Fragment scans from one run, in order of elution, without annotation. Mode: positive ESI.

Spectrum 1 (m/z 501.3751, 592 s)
181.0792:5
183.0659:4
193.0857:3
195.1003:6
221.1134:3
249.1468:3
255.1192:4
295.1165:3
349.1865:4
425.2324:4
501.3778:100

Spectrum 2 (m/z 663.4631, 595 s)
193.0833:6
321.1673:6
329.1611:6
353.1811:5
365.1889:5
661.4441:9
661.5166:8
663.4649:100

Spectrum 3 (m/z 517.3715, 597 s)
181.0831:4
193.0806:4
195.0988:3
251.0865:3
515.3501:8
515.4051:6
517.3724:100

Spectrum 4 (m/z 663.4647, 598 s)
223.0986:4
235.1278:5
351.1804:5
661.4512:7
661.5413:50
663.4667:100

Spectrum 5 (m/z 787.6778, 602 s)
255.1208:3
305.2522:2
463.3758:29
464.3795:8
465.3691:2
629.5487:14
630.5560:8
784.7355:2
785.4734:2
785.6086:3
785.6634:7
787.6803:100

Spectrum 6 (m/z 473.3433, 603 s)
471.3284:10
473.3473:100

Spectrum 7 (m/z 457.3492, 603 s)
183.0657:3
197.0742:4
237.1097:4
295.1533:3
455.2537:4
457.3502:100

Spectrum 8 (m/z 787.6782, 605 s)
197.0748:1
209.1147:1
239.0869:1
305.2413:2
306.2466:1
347.2961:2
348.3005:1
463.3741:20
464.3805:5
629.5447:15
630.5570:7
631.5513:1
785.4681:3
785.6591:2
787.6779:100

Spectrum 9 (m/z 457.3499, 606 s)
193.0845:5
197.0813:8
237.1114:6
261.1331:4
267.1174:5
269.1359:5
455.3310:5
457.3496:100

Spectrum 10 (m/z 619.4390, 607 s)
235.1244:2
415.9719:2
477.9926:3
540.0094:3
558.0089:2
616.5029:2
617.4306:4
617.4755:3
619.4387:100

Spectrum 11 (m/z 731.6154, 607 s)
181.0867:3
211.0967:2
393.2970:3
407.3136:6
408.3242:3
449.3617:4
450.3662:2
475.3675:2
519.4387:2
557.4526:12
558.4614:4
729.6002:51
731.6147:100

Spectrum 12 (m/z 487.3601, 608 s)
235.1310:2
485.3817:2
487.3604:100

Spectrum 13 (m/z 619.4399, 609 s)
181.0828:3
237.1107:4
277.1352:3
329.1572:3
331.9525:4
345.1554:3
393.9581:3
477.9869:3
540.0046:7
617.3364:3
617.4322:4
619.4384:100

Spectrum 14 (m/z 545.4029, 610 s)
181.0827:5
195.1035:3
221.1141:3
223.0950:3
237.1117:3
543.3947:5
545.4031:100

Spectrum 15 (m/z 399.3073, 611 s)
183.0624:5
197.0811:4
209.0793:7
253.1420:3
267.1193:3
399.3078:100

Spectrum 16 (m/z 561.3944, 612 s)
559.3881:11
559.4836:4
561.3983:100

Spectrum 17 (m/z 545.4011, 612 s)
197.0771:3
209.0783:3
253.0982:3
543.3855:6
545.4010:100

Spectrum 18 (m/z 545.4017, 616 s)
197.0781:3
543.3923:7
545.4008:100

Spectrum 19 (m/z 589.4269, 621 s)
181.0798:5
193.0816:4
197.0788:5
235.1357:4
249.1177:4
587.4409:4
587.5173:4
589.4288:100

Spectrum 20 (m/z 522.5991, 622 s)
177.0893:5
251.1262:5
270.3182:4
309.1699:5
519.3724:7
522.5958:100

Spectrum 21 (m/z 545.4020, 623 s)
195.0984:6
489.3891:4
543.3688:4
543.4171:4
545.4013:100

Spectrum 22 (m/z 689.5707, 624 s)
235.1360:4
237.1115:3
279.1226:3
407.3118:11
517.4183:6
518.4251:4
686.4306:7
687.3251:3
689.5706:100

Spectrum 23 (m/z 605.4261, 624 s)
265.2522:4
431.2346:4
603.4108:12
603.5209:5
605.4221:100

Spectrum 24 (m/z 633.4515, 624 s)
149.1312:5
183.0613:6
195.0998:5
263.1322:5
265.2494:5
329.1565:6
630.5391:11
631.4540:5
633.4561:100

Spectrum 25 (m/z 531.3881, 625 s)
529.3661:4
531.3851:100

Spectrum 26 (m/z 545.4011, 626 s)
237.1099:4
543.2803:3
543.3972:7
545.4008:100

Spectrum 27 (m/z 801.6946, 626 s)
195.0968:3
213.0713:3
251.1251:3
491.4184:6
799.6697:4
799.7380:3
801.6935:100

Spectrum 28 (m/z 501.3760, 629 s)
181.0802:3
221.1157:3
255.1182:6
337.1544:3
499.3933:3
501.3763:100

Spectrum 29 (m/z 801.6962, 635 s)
181.0827:3
255.1231:3
491.4093:4
519.4443:2
799.6935:2
801.6956:100

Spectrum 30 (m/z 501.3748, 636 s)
169.0838:3
181.0824:3
193.0876:4
223.0924:3
237.1085:7
309.1685:3
313.1635:4
499.3752:3
501.3768:100

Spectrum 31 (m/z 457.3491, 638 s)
183.0594:5
209.0779:5
211.0966:6
255.1164:6
403.2733:4
457.3508:100

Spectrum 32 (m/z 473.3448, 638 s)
211.0918:4
365.1880:3
417.2291:4
471.2133:3
471.3279:5
473.3443:100

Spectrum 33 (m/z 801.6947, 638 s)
197.0807:3
350.3395:2
491.4083:7
492.4078:2
799.4738:2
799.6707:4
801.6940:100

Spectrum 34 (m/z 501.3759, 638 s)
181.0844:6
255.1207:4
501.3757:100

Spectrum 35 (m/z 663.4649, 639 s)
207.0987:4
329.1524:4
551.3355:3
607.3960:5
661.3434:4
661.4501:9
663.4660:100

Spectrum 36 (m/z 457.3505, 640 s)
169.0469:3
181.0852:6
209.0812:8
325.1577:6
457.3498:100

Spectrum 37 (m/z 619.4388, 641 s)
181.0841:3
193.0842:2
195.0980:2
249.1124:3
313.1599:6
351.9564:3
455.9843:2
540.0067:6
617.4401:6
617.5453:3
619.4383:100

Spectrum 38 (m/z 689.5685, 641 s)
153.0508:2
193.0848:2
237.1011:2
255.1174:2
277.1424:2
329.1610:4
385.1877:2
421.3282:9
422.3291:4
686.4423:3
689.5689:100

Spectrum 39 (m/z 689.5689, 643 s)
181.0852:3
193.0841:1
195.1319:2
291.2240:2
329.1577:2
421.3324:7
422.3273:3
686.4393:3
687.5560:1
689.5695:100

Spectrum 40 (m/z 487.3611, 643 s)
195.1003:2
485.3458:4
487.3596:100

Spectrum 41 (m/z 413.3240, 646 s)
211.0953:6
223.0942:6
235.1312:6
323.1853:6
413.3246:100

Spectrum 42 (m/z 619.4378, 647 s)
191.0778:2
295.1469:3
313.1607:3
477.9932:3
540.0052:8
617.4193:4
619.4401:100

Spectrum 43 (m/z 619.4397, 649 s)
207.0985:3
223.1013:2
295.1134:2
313.1646:2
393.9650:2
455.9821:3
477.9838:3
540.0050:7
558.0150:5
617.2931:2
617.3353:2
617.3792:2
617.5768:2
619.4401:100

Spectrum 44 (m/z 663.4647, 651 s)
182.0838:4
249.1085:5
307.1566:7
357.1589:5
661.4279:5
661.4894:4
663.4635:100

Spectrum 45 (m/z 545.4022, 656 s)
209.0789:6
279.1247:3
545.4026:100

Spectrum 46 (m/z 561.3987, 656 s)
179.0691:4
181.0861:3
193.0815:3
249.1098:3
503.2977:3
559.3251:4
559.3812:10
559.4347:6
561.3976:100

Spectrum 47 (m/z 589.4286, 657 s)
195.1031:4
197.0798:4
205.0857:5
253.1016:3
255.1182:5
329.1527:4
586.4916:5
587.3160:5
587.4250:5
589.4263:100

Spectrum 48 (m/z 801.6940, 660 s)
197.0812:2
209.0796:1
223.0932:1
253.1075:1
267.1186:1
333.2717:2
367.1722:1
491.4060:8
492.4103:2
759.6450:1
799.6873:1
801.6956:100

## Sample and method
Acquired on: maXis
Sample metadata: material: synthetic acyl ester mixture with fatty acid C10:0; run type: standard; method: LC-MS/MS, maXis Q-ToF, positive mode
Project: Synthetic mixtures of acyl esters
MassIVE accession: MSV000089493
